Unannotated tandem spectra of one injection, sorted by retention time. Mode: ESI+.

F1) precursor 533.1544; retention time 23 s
182.0330 / 17, 191.0391 / 34, 200.0433 / 31, 242.0533 / 4, 251.0592 / 6, 261.0284 / 9, 263.0593 / 24, 272.0652 / 37, 279.0398 / 11, 281.0689 / 22, 321.0477 / 13, 332.0875 / 5, 344.0875 / 14, 353.0905 / 41, 354.0935 / 4, 362.0957 / 100, 363.0572 / 4, 363.0985 / 4

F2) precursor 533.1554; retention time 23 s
170.0313 / 5, 182.0334 / 18, 191.0377 / 37, 200.0424 / 26, 209.0486 / 5, 261.0287 / 10, 263.0575 / 30, 272.0645 / 42, 279.0402 / 9, 281.0704 / 28, 321.0496 / 15, 332.0883 / 6, 344.0854 / 10, 353.0898 / 49, 354.0949 / 5, 362.0964 / 100, 363.0987 / 9, 381.0678 / 6

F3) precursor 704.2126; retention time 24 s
145.0490 / 4, 163.0594 / 12, 204.0859 / 3, 272.0650 / 2, 325.1128 / 4, 353.0913 / 4, 362.0963 / 29, 363.1005 / 3, 365.1051 / 100, 366.1088 / 7

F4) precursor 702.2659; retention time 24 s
91.0390 / 2, 127.0390 / 4, 145.0490 / 19, 163.0599 / 43, 164.0630 / 3, 200.0425 / 3, 263.0579 / 4, 272.0640 / 10, 281.0689 / 6, 325.1120 / 20, 326.1161 / 3, 343.1237 / 5, 344.0864 / 4, 353.0921 / 17, 362.0970 / 100, 363.0977 / 7, 365.1064 / 12

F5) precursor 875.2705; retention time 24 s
353.0912 / 4, 362.0960 / 100, 363.0984 / 9, 364.0926 / 3, 533.1547 / 13, 533.6556 / 5

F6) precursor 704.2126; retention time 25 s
145.0490 / 4, 163.0596 / 11, 204.0857 / 3, 272.0652 / 3, 325.1120 / 5, 353.0915 / 5, 362.0962 / 30, 363.0993 / 3, 365.1053 / 100, 366.1080 / 6

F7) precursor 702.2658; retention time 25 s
85.0287 / 2, 127.0407 / 3, 145.0488 / 14, 163.0599 / 44, 164.0636 / 3, 191.0376 / 3, 200.0438 / 3, 263.0577 / 3, 272.0641 / 11, 281.0687 / 6, 325.1122 / 18, 343.1228 / 5, 344.0851 / 2, 353.0915 / 13, 362.0960 / 100, 363.0995 / 6, 365.1053 / 10

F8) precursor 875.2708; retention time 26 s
353.0906 / 5, 362.0968 / 100, 363.0986 / 6, 364.0946 / 2, 533.1540 / 11, 533.6565 / 6, 534.1542 / 3

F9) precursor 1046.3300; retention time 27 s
163.0591 / 4, 325.1120 / 6, 343.1240 / 4, 362.0965 / 100, 363.0997 / 11, 364.0939 / 3, 365.1057 / 18, 366.1392 / 3, 533.1542 / 42, 533.6531 / 16, 534.1566 / 8, 535.1537 / 2

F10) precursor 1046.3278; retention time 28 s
163.0589 / 6, 325.1114 / 4, 343.1271 / 5, 344.1274 / 2, 362.0961 / 100, 363.1003 / 12, 364.0998 / 3, 365.1049 / 15, 366.1365 / 4, 533.1532 / 48, 533.6553 / 17, 534.1578 / 7

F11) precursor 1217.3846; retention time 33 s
163.0602 / 6, 204.0863 / 19, 325.1174 / 8, 343.1223 / 6, 360.1513 / 6, 362.0959 / 100, 363.1016 / 5, 365.1037 / 14, 366.1404 / 29, 381.0789 / 4, 512.1956 / 7, 533.1535 / 82, 533.6547 / 34, 534.1560 / 17, 704.2155 / 12, 704.7175 / 7, 876.2939 / 12, 877.2968 / 6

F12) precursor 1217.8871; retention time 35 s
163.0647 / 4, 204.0868 / 14, 325.1175 / 12, 343.1220 / 10, 360.1514 / 5, 362.0970 / 100, 363.1031 / 10, 365.1048 / 21, 366.1377 / 20, 367.1406 / 4, 512.1953 / 7, 533.1572 / 81, 533.6566 / 41, 534.1575 / 15, 704.2053 / 6, 704.7234 / 5, 876.2949 / 13, 877.2976 / 11

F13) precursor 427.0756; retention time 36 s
138.0579 / 10, 140.9863 / 8, 158.9964 / 9, 170.9952 / 26, 177.0026 / 8, 189.0087 / 16, 201.0077 / 20, 203.0247 / 15, 207.0248 / 8, 213.0056 / 13, 219.0174 / 18, 261.0283 / 69, 262.0357 / 8, 279.0399 / 100, 280.0384 / 7, 297.0548 / 10, 321.0515 / 11, 365.1133 / 10

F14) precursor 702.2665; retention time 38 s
91.0378 / 2, 127.0387 / 4, 145.0485 / 12, 163.0602 / 35, 263.0597 / 3, 272.0668 / 10, 281.0723 / 6, 325.1129 / 13, 343.1210 / 5, 344.0874 / 2, 353.0912 / 14, 362.0959 / 100, 363.0987 / 7, 365.1047 / 8

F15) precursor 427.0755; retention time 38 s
98.9739 / 7, 140.9832 / 7, 161.0135 / 7, 165.0067 / 9, 170.9965 / 14, 177.0101 / 15, 182.9934 / 7, 185.0170 / 10, 189.0087 / 9, 194.9957 / 7, 201.0070 / 21, 207.0166 / 8, 219.0173 / 12, 237.0236 / 12, 261.0293 / 78, 262.0303 / 11, 279.0395 / 100, 280.0393 / 7

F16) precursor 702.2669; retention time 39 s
127.0381 / 5, 145.0489 / 13, 163.0600 / 36, 182.0325 / 3, 263.0582 / 4, 272.0626 / 7, 281.0691 / 7, 321.0508 / 4, 325.1125 / 13, 343.1226 / 3, 344.0871 / 3, 353.0908 / 20, 362.0962 / 100, 363.0964 / 7, 365.1060 / 12, 533.1522 / 2

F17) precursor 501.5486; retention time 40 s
127.0401 / 19, 167.0308 / 18, 179.1470 / 21, 186.0751 / 18, 191.0380 / 22, 193.0109 / 19, 195.0142 / 20, 201.0014 / 29, 204.0879 / 18, 261.0277 / 72, 263.0566 / 32, 276.9991 / 27, 278.0032 / 17, 279.0397 / 100, 281.0868 / 24, 362.0905 / 28, 365.0970 / 23, 477.9816 / 25

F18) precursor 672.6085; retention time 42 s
182.0312 / 20, 191.0408 / 15, 200.0404 / 23, 243.0427 / 10, 261.0292 / 12, 263.0582 / 25, 272.0654 / 43, 279.0356 / 10, 281.0662 / 52, 293.0717 / 12, 321.0494 / 29, 344.0907 / 17, 353.0908 / 23, 354.1001 / 20, 362.0951 / 100, 366.1132 / 12, 483.1038 / 14, 622.0421 / 21

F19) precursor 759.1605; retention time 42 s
252.0103 / 7, 261.0280 / 32, 279.0418 / 54, 300.0448 / 7, 321.0481 / 44, 362.0953 / 7, 365.1011 / 8, 417.0406 / 23, 419.0424 / 22, 435.0579 / 39, 437.0512 / 11, 445.2248 / 8, 483.1006 / 100, 484.1035 / 12, 487.0803 / 7, 504.0922 / 8, 603.1422 / 52, 604.1537 / 12

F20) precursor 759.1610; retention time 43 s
136.0571 / 7, 138.0543 / 14, 261.0313 / 28, 279.0378 / 53, 280.0437 / 11, 297.0536 / 10, 321.0504 / 67, 322.0500 / 10, 393.0638 / 11, 417.0418 / 30, 418.0505 / 11, 419.0457 / 14, 435.0548 / 53, 437.0561 / 14, 483.1010 / 100, 484.1111 / 27, 543.1221 / 8, 603.1415 / 27

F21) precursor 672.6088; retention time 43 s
91.0365 / 6, 191.0400 / 26, 200.0416 / 17, 242.0559 / 20, 254.0552 / 7, 263.0601 / 10, 272.0662 / 52, 281.0680 / 24, 282.0862 / 7, 321.0486 / 28, 344.0830 / 7, 353.0903 / 40, 362.0944 / 100, 363.0977 / 11, 399.0793 / 6, 431.5257 / 6, 484.1094 / 9, 622.0443 / 6

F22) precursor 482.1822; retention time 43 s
109.0285 / 8, 140.0685 / 100, 141.0717 / 12, 160.9801 / 5, 189.0103 / 16, 193.0349 / 5, 194.9736 / 6, 224.9897 / 5, 262.0244 / 8, 279.0374 / 9, 279.9875 / 8, 280.0539 / 5, 297.0508 / 5, 301.0477 / 10, 316.9890 / 6, 318.9935 / 10, 332.8687 / 5, 348.9365 / 5

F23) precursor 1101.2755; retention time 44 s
321.0486 / 9, 365.1107 / 9, 365.1671 / 5, 417.0398 / 9, 435.0562 / 30, 436.0632 / 6, 437.0490 / 6, 483.1002 / 23, 521.0496 / 5, 603.1449 / 100, 604.1416 / 22, 614.5200 / 5, 661.7303 / 5, 663.1645 / 6, 723.1851 / 21, 759.1561 / 26, 760.1575 / 14, 761.1556 / 18

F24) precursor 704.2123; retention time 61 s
163.0588 / 4, 204.0820 / 3, 272.0612 / 3, 281.0714 / 2, 325.1151 / 2, 362.0947 / 17, 365.1060 / 100, 366.1096 / 11, 644.0080 / 3

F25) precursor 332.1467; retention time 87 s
105.0349 / 66, 106.0377 / 9, 131.0010 / 7, 149.0582 / 100, 150.0611 / 11, 150.1021 / 6, 186.9689 / 7, 203.0188 / 5, 250.9324 / 7, 263.9722 / 5, 289.0603 / 6, 312.8511 / 5, 313.2057 / 12, 316.8607 / 5

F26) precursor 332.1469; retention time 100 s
105.0338 / 25, 106.0401 / 4, 149.0593 / 100, 150.0634 / 7, 150.9430 / 4, 193.1362 / 4, 206.0206 / 5, 239.0670 / 5, 246.9307 / 5, 257.8906 / 4, 313.2018 / 8

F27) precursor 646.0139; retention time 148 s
140.0679 / 5, 290.9023 / 5, 290.9289 / 5, 317.0232 / 7, 382.9651 / 4, 421.9517 / 4, 445.0330 / 4, 465.1311 / 5, 480.0802 / 5, 506.8051 / 5, 509.0327 / 6, 535.8562 / 6, 552.9301 / 5, 573.1937 / 6, 588.7222 / 4, 622.0244 / 10, 630.1414 / 4, 644.0083 / 100

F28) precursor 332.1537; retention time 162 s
105.0332 / 28, 140.0665 / 4, 149.0592 / 100, 150.0632 / 13, 153.0635 / 4, 156.0120 / 5, 163.0006 / 4, 176.9623 / 4, 183.0059 / 4, 202.0252 / 5, 205.9660 / 4, 211.0615 / 4, 216.0159 / 4, 247.2079 / 5, 275.1614 / 5, 298.2124 / 4, 313.2010 / 9, 314.2095 / 4

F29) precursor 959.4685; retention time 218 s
143.1188 / 4, 183.1505 / 17, 187.1421 / 3, 189.1232 / 4, 211.1421 / 24, 212.1472 / 6, 284.1649 / 2, 286.1749 / 100, 287.1848 / 11, 288.1812 / 3, 385.2415 / 5, 622.0297 / 5, 772.8541 / 3, 788.3815 / 3, 825.6175 / 3, 858.3974 / 7, 858.9011 / 3, 888.6718 / 2

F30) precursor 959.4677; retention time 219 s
102.0535 / 11, 183.1490 / 47, 189.1220 / 9, 190.1229 / 7, 211.1427 / 24, 252.1347 / 7, 286.1772 / 100, 287.1773 / 21, 337.1040 / 11, 451.9140 / 8, 458.2210 / 10, 472.2654 / 7, 530.9617 / 9, 729.3472 / 6, 734.8747 / 7, 858.3989 / 9, 858.9157 / 18, 912.9205 / 8

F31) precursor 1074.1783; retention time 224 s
183.1514 / 11, 189.1258 / 6, 211.1471 / 13, 286.1767 / 100, 287.1766 / 13, 385.2451 / 7, 430.1675 / 6, 625.3095 / 6, 645.0289 / 7, 686.4067 / 5, 812.6934 / 12, 896.7441 / 7, 902.3843 / 7, 938.2211 / 6, 940.0945 / 7, 946.4263 / 6, 978.7953 / 8, 979.4567 / 7

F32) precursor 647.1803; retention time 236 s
269.9590 / 7, 333.0618 / 96, 334.0659 / 15, 335.0608 / 14, 337.1031 / 100, 338.1201 / 8, 339.1172 / 7, 357.2451 / 6, 403.0822 / 7, 407.0685 / 11, 486.4410 / 6, 489.0068 / 7, 512.2956 / 8, 519.3580 / 6, 591.5651 / 7, 602.0268 / 7, 644.0215 / 27, 645.0317 / 10

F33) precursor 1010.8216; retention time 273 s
143.1212 / 25, 169.1314 / 35, 205.1190 / 52, 211.1472 / 24, 280.1642 / 90, 325.1871 / 100, 326.1881 / 24, 396.2242 / 57, 426.2344 / 37, 448.2313 / 36, 509.3067 / 35, 566.3317 / 32, 572.3252 / 35, 572.8297 / 27, 622.3917 / 28, 729.4043 / 25, 730.4022 / 25, 862.4725 / 53

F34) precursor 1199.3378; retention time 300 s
101.0731 / 24, 136.0749 / 34, 169.0952 / 35, 169.1304 / 30, 183.1483 / 37, 198.1264 / 39, 211.1451 / 42, 212.1426 / 29, 226.1174 / 100, 327.1665 / 29, 340.1653 / 31, 367.2335 / 25, 426.2329 / 26, 436.2486 / 45, 453.2424 / 30, 480.3161 / 34, 566.3221 / 29, 1143.6439 / 25

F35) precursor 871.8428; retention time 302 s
115.0869 / 19, 129.1016 / 12, 169.1329 / 12, 183.1481 / 30, 198.1252 / 18, 211.1435 / 33, 226.1175 / 100, 227.1035 / 11, 261.1202 / 12, 323.1703 / 16, 327.1637 / 12, 367.2304 / 12, 410.2388 / 15, 436.2552 / 12, 453.2438 / 14, 493.2717 / 11, 507.2212 / 14, 511.2807 / 14

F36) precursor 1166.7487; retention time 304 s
183.1483 / 35, 211.1437 / 38, 226.1180 / 100, 323.1722 / 29, 327.1689 / 17, 339.2039 / 15, 345.1794 / 16, 354.1772 / 19, 436.2527 / 48, 453.2530 / 14, 470.2435 / 17, 511.2915 / 16, 598.3031 / 30, 624.3729 / 21, 862.4744 / 15, 946.5312 / 16, 1059.6110 / 17, 1143.6440 / 19

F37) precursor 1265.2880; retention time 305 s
183.1474 / 27, 198.1224 / 20, 211.1425 / 28, 217.1301 / 14, 226.1186 / 100, 245.1293 / 14, 268.1660 / 20, 342.1887 / 15, 344.1964 / 23, 367.2333 / 15, 410.2373 / 20, 422.2402 / 18, 436.2533 / 34, 480.3264 / 17, 483.2944 / 15, 581.2832 / 14, 1059.6200 / 16, 1143.6515 / 32

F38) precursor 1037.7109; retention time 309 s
115.0853 / 25, 169.1326 / 33, 183.1485 / 43, 197.1236 / 18, 198.1223 / 22, 211.1429 / 45, 217.1298 / 19, 226.1180 / 100, 227.1206 / 26, 245.1268 / 21, 268.1694 / 19, 323.1691 / 27, 324.2249 / 19, 340.1632 / 26, 354.1782 / 17, 436.2572 / 22, 453.2466 / 23, 624.3637 / 17

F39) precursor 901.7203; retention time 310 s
110.0699 / 21, 155.1132 / 15, 169.1319 / 32, 183.1481 / 40, 197.1295 / 15, 198.1211 / 18, 203.1210 / 46, 211.1417 / 53, 226.1176 / 100, 226.1535 / 24, 325.1836 / 28, 327.1685 / 33, 354.1753 / 28, 436.2534 / 17, 511.2840 / 19, 624.3671 / 17, 697.3665 / 15, 862.4756 / 14

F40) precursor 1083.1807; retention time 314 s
183.1470 / 39, 198.1214 / 20, 211.1429 / 29, 226.1167 / 100, 268.1258 / 43, 286.1367 / 46, 323.1684 / 22, 327.1701 / 22, 354.1756 / 19, 381.2134 / 29, 399.2208 / 33, 436.2530 / 51, 440.2513 / 18, 511.2810 / 18, 598.3037 / 31, 624.3724 / 40, 697.3680 / 20, 1060.6008 / 19

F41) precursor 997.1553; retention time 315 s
110.0691 / 22, 115.0849 / 17, 169.1327 / 22, 183.1498 / 42, 198.1245 / 22, 211.1441 / 35, 226.1190 / 100, 268.1297 / 27, 286.1375 / 26, 323.1702 / 25, 327.1650 / 17, 354.1759 / 29, 381.2091 / 20, 399.2250 / 17, 436.2546 / 31, 511.2845 / 21, 598.3068 / 18, 624.3743 / 36

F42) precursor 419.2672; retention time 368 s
158.9304 / 3, 211.1003 / 13, 229.0637 / 3, 229.1116 / 19, 230.1094 / 3, 241.9135 / 5, 247.1228 / 57, 247.3057 / 5, 255.0890 / 4, 265.1315 / 100, 266.1357 / 15, 267.1325 / 6, 283.1395 / 13, 295.0454 / 4, 324.2173 / 3, 359.0692 / 5, 401.2539 / 7, 416.3743 / 4

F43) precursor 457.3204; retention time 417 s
239.1320 / 10, 240.1320 / 3, 257.1411 / 24, 258.1431 / 4, 275.1519 / 100, 276.1582 / 9, 277.1863 / 5, 293.1627 / 43, 294.1635 / 5, 311.1766 / 5

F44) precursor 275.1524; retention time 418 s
84.9629 / 4, 89.9419 / 2, 115.0079 / 1, 131.9365 / 1, 147.0310 / 1, 177.1397 / 1, 197.0876 / 1, 205.0200 / 1, 225.1160 / 1, 233.0983 / 1, 239.0933 / 1, 239.1312 / 17, 240.1362 / 4, 241.1619 / 3, 257.1437 / 19, 258.1480 / 1, 259.1203 / 1, 275.1524 / 100

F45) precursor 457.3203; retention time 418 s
239.1332 / 14, 240.1370 / 2, 257.1415 / 20, 258.1473 / 2, 259.1385 / 2, 275.1522 / 100, 276.1545 / 11, 277.1534 / 2, 277.1858 / 4, 293.1624 / 36, 294.1652 / 6, 311.1714 / 7

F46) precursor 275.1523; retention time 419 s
84.9596 / 2, 118.9212 / 2, 133.0158 / 2, 133.0324 / 2, 146.9931 / 2, 155.0806 / 2, 157.0167 / 3, 173.0637 / 3, 187.0652 / 2, 193.0970 / 2, 205.0765 / 3, 233.1043 / 2, 239.1320 / 12, 240.1338 / 5, 257.1422 / 27, 258.1472 / 5, 273.1877 / 2, 275.1520 / 100

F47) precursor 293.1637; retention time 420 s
136.9830 / 2, 148.0016 / 3, 148.0490 / 2, 219.1712 / 2, 233.1844 / 2, 239.1281 / 22, 240.1338 / 3, 243.1281 / 3, 257.1409 / 25, 258.1419 / 4, 275.1521 / 100, 275.2261 / 3, 276.1566 / 16, 277.1568 / 4, 293.1635 / 43

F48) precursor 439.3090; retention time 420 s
155.0064 / 9, 164.9854 / 8, 173.0531 / 8, 189.9725 / 9, 222.0491 / 7, 242.9449 / 7, 257.1403 / 38, 275.1553 / 100, 276.1602 / 33, 279.0463 / 8, 284.9205 / 8, 293.1615 / 28, 309.1324 / 6, 311.1727 / 22, 353.8755 / 7, 371.0808 / 6, 372.1319 / 7, 437.1877 / 10

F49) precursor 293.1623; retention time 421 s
86.9714 / 4, 133.9716 / 4, 140.0713 / 3, 142.0014 / 3, 154.9654 / 3, 167.0276 / 3, 238.1182 / 3, 239.1328 / 9, 251.0729 / 4, 253.1154 / 3, 257.1390 / 20, 258.1485 / 7, 261.1425 / 5, 275.1513 / 100, 276.1563 / 22, 277.1464 / 4, 278.2101 / 3, 293.1636 / 53

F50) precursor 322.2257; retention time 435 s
95.0869 / 5, 110.9763 / 5, 112.0267 / 7, 118.9987 / 5, 123.1198 / 4, 131.0028 / 8, 137.0182 / 4, 149.0124 / 12, 155.9887 / 4, 167.0232 / 17, 223.0481 / 29, 265.1594 / 6, 267.1607 / 12, 285.1726 / 27, 285.2419 / 9, 303.1834 / 100, 304.1870 / 10, 305.1880 / 5

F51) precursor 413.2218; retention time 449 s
98.9858 / 6, 103.0040 / 7, 136.9677 / 7, 180.0156 / 7, 189.0056 / 7, 291.1694 / 7, 293.1769 / 41, 294.1815 / 19, 311.1882 / 100, 312.1960 / 13, 313.1940 / 10, 327.0216 / 8, 329.2007 / 99, 330.2042 / 10, 357.2441 / 9, 387.1022 / 7, 404.3066 / 7, 410.3740 / 7

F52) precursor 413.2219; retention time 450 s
140.0729 / 6, 162.9497 / 5, 174.9952 / 7, 209.0718 / 6, 222.9182 / 6, 255.0841 / 5, 287.9571 / 5, 291.9331 / 5, 293.1794 / 41, 311.1877 / 100, 312.1967 / 17, 316.9796 / 6, 320.0541 / 6, 321.2064 / 5, 327.1765 / 6, 329.1988 / 85, 330.2002 / 13, 410.8381 / 6

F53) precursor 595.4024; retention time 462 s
301.2053 / 4, 317.1779 / 73, 318.1831 / 15, 319.1794 / 3, 335.1891 / 100, 336.1940 / 19, 353.1996 / 3

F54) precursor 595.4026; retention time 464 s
317.1771 / 89, 318.1793 / 7, 319.1850 / 4, 335.1881 / 100, 336.1924 / 18, 337.1953 / 2, 353.2004 / 3, 358.2077 / 3

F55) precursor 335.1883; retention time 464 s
140.9822 / 18, 147.0119 / 11, 149.0580 / 13, 152.9959 / 9, 153.0183 / 10, 154.9969 / 11, 157.0158 / 21, 158.9917 / 9, 165.0077 / 17, 167.0319 / 10, 182.9899 / 13, 189.0098 / 10, 214.0399 / 12, 221.0975 / 10, 317.1807 / 85, 318.1853 / 24, 333.1519 / 14, 335.1903 / 100

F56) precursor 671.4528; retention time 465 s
198.1074 / 4, 317.1801 / 61, 318.1777 / 12, 318.2585 / 4, 319.2037 / 7, 320.2010 / 8, 323.2275 / 4, 326.7043 / 4, 335.1893 / 100, 336.1931 / 17, 337.2064 / 72, 338.2095 / 11, 355.2136 / 11, 365.1375 / 4, 369.2045 / 6, 393.2272 / 17, 617.3812 / 4, 671.4607 / 6

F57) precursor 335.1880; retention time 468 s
86.9754 / 11, 130.9989 / 11, 140.9812 / 9, 146.9946 / 8, 148.9898 / 12, 149.0583 / 10, 153.0204 / 9, 157.0085 / 13, 169.0103 / 8, 174.9877 / 18, 181.0125 / 8, 184.9940 / 9, 189.0100 / 18, 217.0756 / 9, 279.1232 / 8, 317.1800 / 71, 318.1811 / 13, 335.1872 / 100

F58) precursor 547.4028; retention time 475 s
293.1785 / 21, 294.1819 / 6, 311.1897 / 97, 312.1933 / 13, 329.2005 / 100, 330.2023 / 17, 331.2039 / 3, 334.2011 / 2

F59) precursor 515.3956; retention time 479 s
112.0279 / 15, 131.0023 / 15, 149.0125 / 16, 167.0256 / 21, 223.0476 / 67, 231.1445 / 51, 240.1469 / 9, 295.1945 / 16, 313.2057 / 38, 313.2727 / 22, 331.2161 / 100, 332.2180 / 15, 349.2286 / 10, 350.2548 / 90, 350.7559 / 18, 387.2405 / 46, 388.2443 / 11, 405.2540 / 19

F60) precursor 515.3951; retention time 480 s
112.0291 / 13, 131.0001 / 18, 149.0123 / 10, 167.0215 / 29, 223.0488 / 39, 231.1440 / 30, 295.1999 / 8, 313.2005 / 26, 313.2764 / 16, 331.2158 / 100, 332.2278 / 10, 349.2373 / 12, 350.2575 / 63, 350.7545 / 14, 351.2601 / 15, 387.2481 / 31, 388.2385 / 13, 405.2459 / 15

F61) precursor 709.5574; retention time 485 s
337.1657 / 4, 353.2664 / 63, 354.2699 / 10, 355.2692 / 2, 379.2811 / 100, 380.2855 / 20, 381.2865 / 2

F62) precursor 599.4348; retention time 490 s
319.1941 / 25, 320.2005 / 6, 337.2060 / 100, 338.2071 / 21, 339.2556 / 2, 355.2175 / 15, 356.2167 / 6

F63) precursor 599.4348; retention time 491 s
319.1943 / 26, 320.1955 / 6, 337.2052 / 100, 338.2107 / 18, 355.2165 / 17, 356.2172 / 5, 360.2226 / 2

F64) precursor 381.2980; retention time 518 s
131.0004 / 34, 140.9876 / 29, 142.9976 / 21, 153.0201 / 28, 156.9843 / 21, 157.0139 / 39, 161.0088 / 26, 167.0394 / 27, 170.9951 / 37, 174.9892 / 64, 176.9849 / 35, 177.0171 / 19, 181.0525 / 37, 185.0119 / 75, 189.0069 / 100, 190.9997 / 27, 199.0292 / 27, 203.0198 / 60

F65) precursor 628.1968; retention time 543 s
167.0544 / 13, 223.0640 / 64, 224.0629 / 19, 225.0451 / 36, 266.9965 / 19, 281.0507 / 23, 285.0117 / 53, 299.0630 / 36, 303.0203 / 19, 341.0166 / 9, 355.0713 / 100, 356.0727 / 23, 357.0699 / 16, 359.0271 / 25, 361.0225 / 12, 371.0991 / 23, 429.0911 / 15, 431.0968 / 13

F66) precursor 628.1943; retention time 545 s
167.0580 / 13, 223.0625 / 40, 224.0665 / 13, 225.0445 / 18, 226.0444 / 13, 267.0013 / 8, 268.9906 / 9, 281.0499 / 11, 285.0089 / 45, 299.0617 / 55, 300.0636 / 15, 303.0213 / 14, 355.0706 / 100, 356.0723 / 28, 357.0728 / 8, 359.0283 / 16, 371.0988 / 10, 373.0822 / 7

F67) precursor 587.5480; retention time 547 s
157.0867 / 8, 184.0724 / 20, 185.0681 / 7, 196.0308 / 7, 211.0833 / 6, 211.1473 / 5, 226.1175 / 6, 242.0132 / 6, 252.0888 / 6, 262.1123 / 7, 299.1358 / 47, 299.1815 / 7, 300.1441 / 18, 398.1192 / 6, 417.8531 / 7, 431.3058 / 6, 483.5224 / 8, 587.5507 / 100

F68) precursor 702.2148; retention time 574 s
167.0557 / 13, 184.0724 / 57, 223.0637 / 51, 225.0425 / 23, 281.0539 / 12, 285.0124 / 32, 286.0153 / 12, 299.0630 / 66, 300.0640 / 14, 341.0211 / 12, 355.0710 / 100, 356.0674 / 25, 357.0695 / 18, 359.0294 / 44, 360.0280 / 16, 371.1025 / 21, 373.0794 / 18, 429.0899 / 25

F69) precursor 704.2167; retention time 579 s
167.0530 / 7, 184.0724 / 100, 223.0619 / 12, 225.0418 / 10, 227.0167 / 6, 268.9836 / 6, 281.0514 / 14, 285.0112 / 11, 299.0588 / 31, 300.0653 / 12, 355.0743 / 38, 356.0717 / 18, 359.0301 / 14, 360.0251 / 9, 365.1078 / 7, 365.1338 / 6, 371.1053 / 7, 445.1177 / 7

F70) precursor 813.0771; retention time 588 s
99.0809 / 7, 117.0890 / 8, 157.1251 / 11, 175.1343 / 8, 184.0731 / 100, 185.0797 / 8, 215.1683 / 9, 331.2117 / 8, 367.2702 / 8, 389.2583 / 10, 447.2949 / 19, 505.3362 / 13, 563.3781 / 13, 621.4089 / 10, 679.4648 / 14, 737.5192 / 11, 795.5273 / 8, 796.5410 / 8

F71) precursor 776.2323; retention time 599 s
167.0557 / 16, 223.0633 / 38, 225.0458 / 21, 281.0503 / 18, 285.0117 / 27, 299.0621 / 65, 300.0621 / 14, 303.0191 / 13, 341.0204 / 12, 355.0714 / 100, 356.0716 / 29, 357.0699 / 22, 359.0305 / 48, 360.0348 / 19, 371.1014 / 29, 372.1028 / 14, 373.0840 / 16, 429.0916 / 23

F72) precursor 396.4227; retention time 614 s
102.0942 / 11, 107.0489 / 4, 115.9657 / 4, 134.0975 / 3, 145.1047 / 4, 161.0067 / 4, 172.1724 / 5, 184.9878 / 3, 200.1987 / 17, 201.1998 / 3, 214.2222 / 3, 215.2588 / 4, 228.2327 / 5, 256.2590 / 4, 280.9746 / 4, 284.3048 / 5, 394.3627 / 4, 396.4200 / 100

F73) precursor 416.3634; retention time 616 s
123.0816 / 3, 137.0614 / 2, 138.0829 / 3, 150.0679 / 19, 151.0753 / 100, 152.0818 / 10, 153.0822 / 2, 163.0815 / 3, 164.0828 / 3, 173.0968 / 3, 177.0905 / 10, 178.0873 / 4, 187.1130 / 2, 191.1082 / 17, 201.1275 / 3, 205.1192 / 6, 416.3669 / 26

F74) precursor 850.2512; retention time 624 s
223.0628 / 22, 225.0482 / 11, 281.0516 / 12, 285.0124 / 19, 286.0128 / 7, 297.0827 / 9, 299.0624 / 51, 300.0646 / 15, 355.0704 / 100, 356.0715 / 37, 357.0666 / 21, 359.0269 / 40, 360.0309 / 12, 371.1009 / 35, 372.1049 / 8, 373.0821 / 15, 429.0910 / 32, 430.0911 / 14

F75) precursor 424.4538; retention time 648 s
117.0682 / 4, 135.0800 / 5, 135.9743 / 10, 162.9819 / 6, 176.9999 / 4, 197.0234 / 4, 200.2007 / 19, 227.1978 / 4, 256.2737 / 6, 263.1088 / 4, 274.7845 / 5, 281.2921 / 5, 284.2928 / 4, 291.1585 / 4, 410.0829 / 5, 424.4534 / 100

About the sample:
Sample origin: Homo sapiens
Instrument: maXis
Material: breast milk
Clinical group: healthy
Extract: methanol-water (4:1)
Method: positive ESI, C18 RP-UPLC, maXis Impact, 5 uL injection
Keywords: breast milk, GNPS, SEED CMI
